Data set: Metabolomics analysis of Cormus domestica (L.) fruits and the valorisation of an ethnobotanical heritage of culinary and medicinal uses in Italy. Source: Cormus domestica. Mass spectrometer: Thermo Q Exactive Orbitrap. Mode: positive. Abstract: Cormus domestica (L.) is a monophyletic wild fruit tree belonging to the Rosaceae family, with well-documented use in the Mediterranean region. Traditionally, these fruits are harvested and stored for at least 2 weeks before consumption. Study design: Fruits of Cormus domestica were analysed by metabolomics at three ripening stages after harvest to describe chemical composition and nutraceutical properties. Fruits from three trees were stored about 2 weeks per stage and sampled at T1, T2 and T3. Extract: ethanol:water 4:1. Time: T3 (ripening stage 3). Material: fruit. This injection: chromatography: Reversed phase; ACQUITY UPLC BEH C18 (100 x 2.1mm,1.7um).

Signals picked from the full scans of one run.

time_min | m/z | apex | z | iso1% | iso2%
2.01 | 148.9756 | 1.1e6 | - | - | -
2.01 | 177.9558 | 9.6e5 | - | - | -
2.02 | 116.9718 | 9.6e5 | - | - | -
2.09 | 172.9767 | 2.4e6 | - | - | -
2.10 | 113.9636 | 1.7e6 | - | - | -
2.16 | 102.9702 | 3.8e6 | - | - | -
2.17 | 120.9807 | 1.9e6 | - | - | -
2.22 | 130.9650 | 1.1e6 | - | - | -
2.23 | 102.9702 | 4.0e6 | - | - | -
2.23 | 150.9687 | 2.9e6 | - | - | -
2.26 | 161.9694 | 1.3e6 | - | - | -
2.26 | 118.9425 | 8.9e5 | - | - | -
2.29 | 102.9702 | 3.8e6 | - | - | -
2.29 | 121.0075 | 1.1e6 | - | - | -
2.31 | 127.0752 | 1.0e6 | - | - | -
2.31 | 311.0736 | 2.7e6 | 1 | 14 | -
2.43 | 102.9702 | 3.6e6 | - | - | -
2.45 | 116.9858 | 5.1e6 | - | - | -
2.46 | 339.1049 | 4.3e6 | 1 | 16 | -
2.46 | 137.0596 | 3.6e6 | 1 | 9 | -
2.47 | 148.9757 | 9.9e5 | - | - | -
2.50 | 323.0736 | 1.3e6 | 1 | 15 | -
2.51 | 116.9858 | 5.1e6 | - | - | -
2.52 | 102.9702 | 3.4e6 | - | - | -
2.53 | 141.9585 | 4.4e6 | - | - | -
2.54 | 183.0986 | 1.0e6 | - | - | -
2.55 | 355.0997 | 1.4e6 | 1 | 19 | -
2.55 | 102.9702 | 3.4e6 | - | - | -
2.56 | 116.9858 | 5.5e6 | - | - | -
2.61 | 178.1225 | 1.5e6 | - | - | -
2.62 | 116.9858 | 5.7e6 | - | - | -
2.63 | 222.1487 | 2.5e6 | 1 | 15 | -
2.64 | 102.9702 | 3.2e6 | - | - | -
2.64 | 140.0680 | 2.0e6 | - | - | -
2.64 | 160.9597 | 1.0e6 | - | - | -
2.65 | 353.0841 | 4.7e6 | 1 | 14 | -
2.65 | 119.0188 | 2.0e6 | - | - | -
2.65 | 181.9870 | 1.5e6 | - | - | -
2.65 | 348.1287 | 1.7e6 | 1 | 16 | -
2.66 | 220.1178 | 6.1e6 | 1 | 10 | -
2.66 | 242.0996 | 2.4e6 | - | - | -
2.66 | 157.0833 | 1.4e6 | - | - | -
2.66 | 169.0495 | 2.7e6 | 1 | 9 | -
2.72 | 116.9858 | 6.3e6 | - | - | -
2.72 | 102.9701 | 3.0e6 | - | - | -
2.72 | 139.0752 | 9.1e5 | - | - | -
2.73 | 111.0440 | 6.7e6 | 1 | 6 | -
2.74 | 102.9701 | 2.9e6 | - | - | -
2.76 | 116.9858 | 6.5e6 | - | - | -
2.76 | 102.9701 | 3.0e6 | - | - | -
2.76 | 323.1100 | 2.8e6 | 1 | 14 | -
2.78 | 211.0938 | 2.5e6 | 1 | 10 | -
2.79 | 231.0837 | 1.3e6 | - | - | -
2.82 | 243.1201 | 1.2e6 | - | - | -
2.82 | 111.0803 | 1.2e6 | - | - | -
2.82 | 193.0705 | 1.6e6 | - | - | -
2.82 | 179.0337 | 1.2e6 | - | - | -
2.83 | 217.1044 | 3.7e6 | 1 | 8 | -
2.83 | 370.1128 | 2.9e6 | 1 | 19 | -
2.83 | 195.1226 | 2.0e6 | - | - | -
2.83 | 240.1803 | 1.1e6 | - | - | -
2.83 | 372.1287 | 2.8e6 | 1 | 17 | -
2.83 | 439.0546 | 1.2e6 | 1 | 24 | -
2.84 | 375.0684 | 5.0e6 | 1 | 18 | -
2.85 | 194.1174 | 2.4e6 | - | - | -
2.87 | 136.1120 | 2.7e6 | - | - | -
2.87 | 318.1547 | 2.0e6 | 1 | 16 | -
2.88 | 143.1065 | 1.8e6 | - | - | -
2.89 | 120.9807 | 9.9e5 | - | - | -
2.89 | 183.0988 | 4.4e6 | - | - | -
2.89 | 161.1170 | 1.2e6 | - | - | -
2.89 | 226.5466 | 1.1e6 | 2 | 20 | -
2.89 | 206.1749 | 1.1e6 | - | - | -
2.90 | 455.0265 | 1.7e6 | 1 | 19 | -
2.91 | 463.0210 | 9.7e5 | 1 | 32 | -
2.91 | 120.9806 | 9.3e5 | - | - | -
2.91 | 216.1229 | 2.5e6 | 1 | 12 | -
2.93 | 353.0865 | 8.1e6 | 1 | 17 | 12
2.93 | 731.1791 | 8.1e6 | 1 | 35 | 10
2.93 | 135.0439 | 5.6e6 | 1 | 9 | -
2.93 | 393.0579 | 3.0e6 | 1 | 18 | 8
2.93 | 400.1600 | 2.6e6 | 1 | 22 | -
2.93 | 454.0188 | 1.8e6 | - | - | -
2.93 | 371.0971 | 1.8e6 | 1 | 23 | -
2.93 | 115.0388 | 2.9e6 | - | - | -
2.93 | 374.0755 | 2.1e6 | 2 | 30 | -
2.93 | 551.1230 | 1.3e6 | 2 | 54 | -
2.94 | 168.0654 | 1.1e6 | - | - | -
2.94 | 116.9858 | 5.7e6 | - | - | -
2.95 | 303.1049 | 2.5e6 | 1 | 13 | -
2.95 | 120.9807 | 9.0e5 | - | - | -
2.96 | 143.0337 | 2.2e6 | - | - | -
2.96 | 334.1494 | 3.1e6 | 1 | 15 | -
2.96 | 171.0623 | 1.5e6 | - | - | -
2.96 | 137.0596 | 1.3e6 | - | - | -
2.97 | 339.1049 | 7.0e6 | 1 | 15 | -
2.97 | 116.9858 | 7.0e6 | - | - | -
2.98 | 157.0833 | 3.8e6 | - | - | -
2.98 | 130.9650 | 9.1e5 | - | - | -
2.99 | 102.9701 | 2.8e6 | - | - | -
2.99 | 337.0892 | 2.4e6 | 1 | 15 | -
2.99 | 332.1338 | 2.1e6 | 1 | 17 | -
3.01 | 116.9858 | 8.3e6 | - | - | -
3.01 | 127.0752 | 9.0e5 | - | - | -
3.02 | 180.1017 | 1.4e6 | - | - | -
3.02 | 280.1630 | 1.3e6 | - | - | -
3.02 | 258.1811 | 1.2e6 | - | - | -
3.03 | 211.0574 | 1.2e6 | - | - | -
3.04 | 131.0701 | 1.3e6 | - | - | -
3.04 | 113.0596 | 7.4e6 | 1 | 7 | -
3.05 | 153.0520 | 8.1e6 | 1 | 7 | -
3.06 | 120.9807 | 1.2e6 | - | - | -
3.06 | 301.1257 | 1.2e6 | - | - | -
3.07 | 222.1487 | 2.2e6 | 1 | 14 | -
3.07 | 209.0893 | 1.2e6 | - | - | -
3.07 | 143.1065 | 1.0e6 | - | - | -
3.09 | 116.9858 | 8.2e6 | - | - | -
3.09 | 183.0988 | 3.6e6 | - | - | -
3.09 | 227.1251 | 1.5e6 | - | - | -
3.10 | 369.1154 | 1.5e6 | 1 | 16 | -
3.11 | 127.0751 | 1.1e6 | - | - | -
3.11 | 204.1593 | 9.9e5 | - | - | -
3.11 | 167.0703 | 9.0e5 | - | - | -
3.12 | 141.0909 | 7.7e6 | 1 | 9 | -
3.12 | 246.1699 | 3.8e6 | 1 | 13 | -
3.12 | 123.0803 | 2.4e6 | 1 | 9 | -
3.13 | 223.0939 | 4.7e6 | 1 | 12 | -
3.13 | 183.1020 | 2.6e6 | 1 | 12 | -
3.13 | 325.0917 | 1.9e6 | 1 | 19 | -
3.13 | 365.0841 | 1.4e6 | 1 | 17 | -
3.14 | 253.1521 | 3.2e6 | 1 | 12 | -
3.14 | 272.1967 | 1.2e6 | 1 | 12 | -
3.14 | 309.0944 | 9.2e5 | - | - | -
3.14 | 231.1701 | 2.2e6 | 1 | 12 | -
3.14 | 125.0596 | 2.0e6 | - | - | -
3.15 | 115.0389 | 2.8e6 | - | - | -
3.15 | 143.0338 | 2.3e6 | - | - | -
3.16 | 127.0752 | 1.3e6 | - | - | -
3.16 | 232.1542 | 5.8e6 | 1 | 11 | -
3.16 | 204.1229 | 5.7e6 | 1 | 10 | -
3.16 | 225.0521 | 1.1e6 | - | - | -
3.17 | 109.0647 | 3.4e6 | 1 | 8 | -
3.17 | 187.0966 | 1.9e6 | 1 | 10 | -
3.17 | 97.0647 | 1.1e6 | - | - | -
3.17 | 168.0654 | 1.1e6 | - | - | -
3.18 | 179.0674 | 3.1e6 | - | - | -
3.19 | 226.1911 | 1.9e6 | 1 | 16 | -
3.19 | 227.0789 | 1.5e6 | 1 | 12 | -
3.20 | 146.0599 | 1.2e6 | - | - | -
3.20 | 102.0913 | 5.2e6 | 1 | 7 | -
3.20 | 183.0986 | 1.3e6 | - | - | -
3.21 | 185.1146 | 6.9e6 | 1 | 8 | -
3.21 | 127.1116 | 4.5e6 | 1 | 9 | -
3.21 | 145.1221 | 2.7e6 | 1 | 10 | -
3.21 | 163.1327 | 1.6e6 | - | - | -
3.21 | 143.0337 | 2.1e6 | - | - | -
3.23 | 139.0728 | 1.4e6 | - | - | -
3.23 | 104.9633 | 2.5e6 | - | - | -
3.23 | 117.0909 | 1.2e6 | - | - | -
3.24 | 229.1408 | 1.1e6 | - | - | -
3.26 | 134.9963 | 4.3e6 | - | - | -
3.26 | 383.0946 | 1.4e6 | 1 | 17 | -
3.27 | 141.0884 | 1.1e6 | - | - | -
3.28 | 83.0854 | 5.9e6 | 1 | 7 | -
3.28 | 157.0833 | 4.7e6 | 1 | 6 | -
3.28 | 134.9963 | 4.2e6 | - | - | -
3.28 | 101.0960 | 3.1e6 | 1 | 8 | -
3.28 | 135.1014 | 1.5e6 | - | - | -
3.29 | 119.1066 | 1.9e6 | - | - | -
3.31 | 115.0753 | 2.5e6 | - | - | -
3.32 | 140.0680 | 2.3e6 | - | - | -
3.32 | 220.1541 | 1.8e6 | - | - | -
3.32 | 133.0646 | 3.2e6 | 1 | 10 | -
3.32 | 241.1043 | 1.3e6 | - | - | -
3.32 | 335.1099 | 1.3e6 | 1 | 17 | -
3.32 | 97.0647 | 1.2e6 | - | - | -
3.33 | 157.0859 | 2.4e6 | - | - | -
3.33 | 213.0521 | 9.7e5 | - | - | -
3.33 | 123.0415 | 9.5e5 | - | - | -
3.34 | 236.1643 | 4.3e6 | 1 | 16 | -
3.37 | 134.9963 | 4.1e6 | - | - | -
3.37 | 347.2402 | 1.1e6 | - | - | -
3.38 | 163.1327 | 8.5e6 | 1 | 9 | -
3.38 | 208.1905 | 1.1e6 | - | - | -
3.38 | 247.0852 | 9.3e5 | - | - | -
3.39 | 231.1701 | 2.1e6 | 1 | 12 | -
3.39 | 229.1044 | 1.3e6 | - | - | -
3.39 | 127.0751 | 1.1e6 | - | - | -
3.40 | 347.1674 | 1.4e6 | - | - | -
3.40 | 301.1257 | 3.2e6 | - | - | -
3.41 | 83.0854 | 3.6e6 | 1 | 6 | -
3.41 | 141.0884 | 1.7e6 | - | - | -
3.41 | 151.0752 | 1.2e6 | - | - | -
3.41 | 167.0674 | 1.0e6 | - | - | -
3.42 | 136.0732 | 3.1e6 | 1 | 6 | -
3.42 | 101.0960 | 1.4e6 | - | - | -
3.43 | 353.1204 | 1.7e6 | 1 | 15 | -
3.44 | 303.1413 | 3.1e6 | 1 | 12 | -
3.44 | 181.0465 | 1.3e6 | - | - | -
3.45 | 181.0832 | 2.5e6 | 1 | 8 | -
3.45 | 251.0888 | 1.7e6 | 1 | 14 | -
3.45 | 274.1646 | 1.2e6 | - | - | -
3.51 | 339.1073 | 5.4e6 | 1 | 17 | -
3.51 | 361.0891 | 4.4e6 | 1 | 17 | -
3.51 | 213.0730 | 2.9e6 | 1 | 9 | -
3.51 | 183.0986 | 1.8e6 | - | - | -
3.51 | 173.0809 | 1.4e6 | - | - | -
3.51 | 179.0704 | 1.4e6 | 1 | 14 | -
3.51 | 127.0752 | 1.2e6 | - | - | -
3.52 | 303.1413 | 3.2e6 | - | - | -
3.52 | 125.0596 | 1.7e6 | - | - | -
3.52 | 323.1099 | 1.2e6 | - | - | -
3.52 | 227.1249 | 1.0e6 | - | - | -
3.52 | 195.0989 | 1.8e6 | - | - | -
3.52 | 165.0520 | 1.1e6 | - | - | -
3.52 | 305.0654 | 1.0e6 | 1 | 18 | -
3.53 | 275.1099 | 2.1e6 | 1 | 12 | -
3.54 | 261.1307 | 5.8e6 | 1 | 10 | -
3.54 | 171.0651 | 2.6e6 | 1 | 9 | -
3.54 | 239.1486 | 2.6e6 | 1 | 11 | -
3.54 | 284.2066 | 2.1e6 | - | - | -
3.54 | 193.0469 | 1.8e6 | - | - | -
3.54 | 239.0887 | 1.1e6 | - | - | -
3.54 | 385.1466 | 1.1e6 | 1 | 17 | -
3.56 | 163.0388 | 3.0e6 | 1 | 10 | -
3.56 | 143.0337 | 2.0e6 | - | - | -
3.58 | 195.0654 | 1.4e6 | - | - | -
3.59 | 158.9629 | 1.7e6 | - | - | -
3.60 | 223.0939 | 5.2e6 | 1 | 11 | -
3.60 | 141.0908 | 2.5e6 | 1 | 9 | -
3.60 | 246.1698 | 1.1e6 | - | - | -
3.60 | 332.1702 | 3.3e6 | 1 | 17 | -
3.60 | 123.0803 | 1.9e6 | - | - | -
3.61 | 109.0647 | 3.8e6 | 1 | 8 | -
3.61 | 187.0964 | 2.2e6 | 1 | 10 | -
3.61 | 225.0521 | 1.4e6 | - | - | -
3.61 | 353.0994 | 1.1e6 | 1 | 16 | -
3.61 | 127.0752 | 2.8e6 | - | - | -
3.62 | 134.9963 | 4.6e6 | - | - | -
3.62 | 133.0646 | 4.1e6 | 1 | 10 | -
3.62 | 330.1545 | 1.3e6 | 1 | 18 | -
3.63 | 335.1099 | 3.5e6 | 1 | 18 | -
3.63 | 153.0545 | 1.2e6 | - | - | -
3.64 | 155.0701 | 4.1e6 | 1 | 9 | -
3.64 | 427.1571 | 1.1e6 | 1 | 23 | -
3.65 | 173.0809 | 7.2e6 | 1 | 9 | -
3.65 | 190.1072 | 3.1e6 | 1 | 10 | -
3.65 | 137.0596 | 2.0e6 | - | - | -
3.65 | 218.1385 | 1.9e6 | - | - | -
3.65 | 127.0752 | 3.9e6 | 1 | 8 | -
3.65 | 446.1780 | 1.1e6 | 1 | 28 | -
3.67 | 239.0887 | 1.4e6 | - | - | -
3.67 | 379.2677 | 1.3e6 | 1 | 18 | -
3.67 | 421.1677 | 2.9e6 | 1 | 16 | -
3.67 | 489.1000 | 1.9e6 | 1 | 24 | -
3.67 | 309.0943 | 1.7e6 | - | - | -
3.67 | 416.2124 | 9.7e5 | - | - | -
3.68 | 357.2858 | 5.6e6 | 1 | 18 | -
3.68 | 305.0655 | 4.5e6 | 1 | 18 | -
3.68 | 287.0549 | 1.0e6 | - | - | -
3.68 | 231.1701 | 2.4e6 | - | - | -
3.69 | 145.0858 | 2.5e6 | - | - | -
3.69 | 227.1250 | 1.3e6 | - | - | -
3.69 | 127.0752 | 3.7e6 | - | - | -
3.69 | 167.0676 | 3.7e6 | 1 | 8 | -
3.70 | 251.0888 | 2.1e6 | 1 | 11 | -
3.70 | 331.1022 | 1.4e6 | 1 | 17 | -
3.70 | 281.1470 | 2.6e6 | 1 | 13 | -
3.70 | 149.0596 | 9.2e5 | - | - | -
3.72 | 259.1651 | 1.5e6 | 1 | 17 | -
3.72 | 243.1702 | 5.5e6 | 1 | 13 | -
3.72 | 265.1521 | 4.3e6 | 1 | 12 | -
3.72 | 143.0337 | 1.8e6 | - | - | -
3.72 | 229.1408 | 1.7e6 | - | - | -
3.72 | 171.0652 | 1.7e6 | - | - | -
3.72 | 283.1627 | 1.1e6 | - | - | -
3.73 | 297.1784 | 4.1e6 | 1 | 15 | -
3.74 | 365.1204 | 1.1e6 | - | - | -
3.74 | 280.9953 | 1.1e6 | - | - | -
3.74 | 143.0337 | 1.9e6 | - | - | -
3.75 | 134.9963 | 4.5e6 | - | - | -
3.75 | 259.1151 | 5.8e6 | 1 | 12 | -
3.75 | 254.1596 | 9.6e5 | - | - | -
3.76 | 294.1787 | 6.8e6 | 1 | 12 | -
3.76 | 256.1541 | 9.0e5 | - | - | -
3.76 | 272.1967 | 2.9e6 | 1 | 12 | -
3.76 | 353.1204 | 2.1e6 | 1 | 19 | -
3.77 | 377.0840 | 7.9e6 | 1 | 18 | 3
3.77 | 123.0439 | 2.1e6 | - | - | -
3.77 | 233.0782 | 1.2e6 | - | - | -
3.77 | 163.0388 | 8.0e6 | 1 | 10 | -
3.78 | 303.1413 | 3.0e6 | 1 | 11 | -
3.78 | 181.0494 | 1.8e6 | - | - | -
3.78 | 365.0840 | 1.5e6 | 1 | 21 | -
3.78 | 309.1307 | 1.1e6 | - | - | -
3.80 | 127.0751 | 1.1e6 | - | - | -
3.80 | 141.0884 | 3.4e6 | 1 | 7 | -
3.80 | 83.0854 | 2.7e6 | 1 | 7 | -
3.80 | 579.1494 | 2.2e6 | 1 | 36 | -
3.81 | 183.0653 | 1.2e6 | - | - | -
3.81 | 197.1144 | 1.2e6 | - | - | -
3.82 | 313.1620 | 1.8e6 | 1 | 17 | -
3.82 | 435.1834 | 1.2e6 | 1 | 19 | -
3.82 | 283.1151 | 9.0e5 | - | - | -
3.83 | 225.0730 | 2.3e6 | 1 | 11 | -
3.84 | 156.0806 | 1.2e6 | - | - | -
3.84 | 198.1097 | 1.1e6 | - | - | -
3.85 | 195.0625 | 2.0e6 | - | - | -
3.85 | 229.1407 | 1.2e6 | - | - | -
3.85 | 155.0702 | 1.7e6 | - | - | -
3.85 | 173.0809 | 1.2e6 | - | - | -
3.85 | 317.1355 | 1.2e6 | - | - | -
3.86 | 97.0647 | 1.5e6 | - | - | -
3.86 | 271.1150 | 1.2e6 | - | - | -
3.87 | 220.1542 | 8.2e6 | 1 | 11 | -
3.87 | 157.0859 | 4.6e6 | 1 | 10 | -
3.87 | 115.0753 | 3.6e6 | 1 | 7 | -
3.87 | 213.0521 | 1.4e6 | - | - | -
3.87 | 371.1674 | 9.7e5 | - | - | -
3.88 | 367.0997 | 4.5e6 | 1 | 19 | -
3.88 | 362.1442 | 2.9e6 | 1 | 17 | -
3.88 | 265.1045 | 1.9e6 | 1 | 14 | -
3.88 | 323.1099 | 1.4e6 | 1 | 15 | -
3.88 | 203.1275 | 1.0e6 | - | - | -
3.88 | 209.1534 | 9.7e5 | - | - | -
3.88 | 127.0752 | 2.3e6 | 1 | 9 | -
3.88 | 99.0803 | 1.5e6 | - | - | -
3.89 | 177.0544 | 5.7e6 | 1 | 9 | -
3.89 | 134.9963 | 4.5e6 | - | - | -
3.89 | 369.1176 | 3.6e6 | 1 | 19 | -
3.89 | 391.0996 | 2.4e6 | 1 | 23 | -
3.89 | 168.0654 | 1.3e6 | - | - | -
3.89 | 269.1357 | 1.2e6 | - | - | -
3.89 | 225.1094 | 4.0e6 | - | - | -
3.89 | 281.1358 | 3.5e6 | 1 | 14 | -
3.89 | 206.1385 | 1.3e6 | - | - | -
3.89 | 185.1175 | 1.2e6 | - | - | -
3.89 | 234.1698 | 1.1e6 | - | - | -
3.90 | 235.0939 | 6.3e6 | 1 | 12 | -
3.90 | 258.1699 | 3.4e6 | 1 | 14 | -
3.90 | 213.1120 | 3.4e6 | 1 | 12 | -
3.90 | 115.0388 | 2.2e6 | - | - | -
3.91 | 250.1800 | 5.6e6 | 1 | 15 | -
3.91 | 299.1464 | 1.2e6 | - | - | -
3.93 | 290.1960 | 3.4e6 | 1 | 11 | 9
3.93 | 283.0941 | 9.5e5 | - | - | -
3.94 | 227.1276 | 4.3e6 | 1 | 13 | -
3.94 | 253.1044 | 2.0e6 | 1 | 12 | -
3.94 | 160.0730 | 9.8e5 | - | - | -
3.95 | 290.1597 | 9.6e5 | - | - | -
3.95 | 173.0286 | 5.4e6 | - | - | -
3.95 | 134.9963 | 4.6e6 | - | - | -
3.95 | 125.0388 | 3.5e6 | - | - | -
3.95 | 295.1151 | 2.3e6 | 1 | 14 | -
3.95 | 143.0337 | 1.8e6 | - | - | -
3.95 | 304.2117 | 1.1e6 | - | - | -
3.95 | 318.1910 | 1.0e6 | - | - | -
3.95 | 288.1804 | 9.7e5 | - | - | -
3.96 | 281.1471 | 2.0e6 | 1 | 12 | -
3.96 | 125.0596 | 2.0e6 | - | - | -
3.96 | 165.0519 | 1.3e6 | - | - | -
3.96 | 239.1250 | 1.2e6 | - | - | -
3.96 | 195.0651 | 3.6e6 | 1 | 12 | -
3.96 | 353.0864 | 1.1e6 | - | - | -
3.96 | 181.0495 | 1.1e6 | - | - | -
3.96 | 285.1307 | 9.6e5 | - | - | -
3.96 | 135.0439 | 9.0e5 | - | - | -
3.97 | 196.0942 | 3.3e6 | 1 | 10 | -
3.97 | 362.1806 | 1.7e6 | 1 | 19 | -
3.97 | 197.1144 | 1.4e6 | - | - | -
3.97 | 156.1018 | 1.2e6 | - | - | -
3.97 | 174.1123 | 1.2e6 | - | - | -
3.98 | 239.0887 | 3.9e6 | 1 | 10 | -
3.98 | 387.1622 | 2.0e6 | 1 | 18 | -
3.98 | 213.0757 | 1.1e6 | - | - | -
3.99 | 349.0891 | 7.3e6 | 1 | 17 | -
3.99 | 344.1337 | 4.7e6 | 1 | 17 | -
3.99 | 165.0546 | 1.9e6 | 1 | 11 | -
4.00 | 369.1152 | 3.1e6 | 1 | 16 | -
4.00 | 347.1334 | 2.0e6 | 1 | 19 | -
4.00 | 147.0439 | 1.9e6 | - | - | -
4.00 | 323.1099 | 1.7e6 | - | - | -
4.00 | 179.0702 | 1.6e6 | 1 | 16 | -
4.01 | 305.1569 | 5.8e6 | 1 | 13 | -
4.01 | 319.1361 | 2.4e6 | 1 | 13 | -
4.01 | 283.1749 | 1.9e6 | 1 | 14 | -
4.01 | 134.9963 | 4.9e6 | - | - | -
4.01 | 313.1619 | 3.6e6 | 1 | 15 | -
4.01 | 300.2015 | 2.6e6 | 1 | 14 | -
4.01 | 124.0756 | 2.1e6 | - | - | -
4.01 | 143.0337 | 1.8e6 | - | - | -
4.01 | 281.0994 | 1.6e6 | 1 | 13 | 48
4.01 | 314.1805 | 9.6e5 | - | - | -
4.01 | 328.2327 | 9.6e5 | - | - | -
4.02 | 290.1960 | 4.1e6 | 1 | 14 | -
4.02 | 262.1647 | 1.8e6 | 1 | 14 | -
4.02 | 245.1381 | 1.7e6 | 1 | 15 | -
4.04 | 455.1520 | 8.6e6 | 1 | 23 | 4
4.04 | 450.1966 | 3.8e6 | 1 | 20 | -
4.04 | 365.1204 | 2.2e6 | 1 | 19 | -
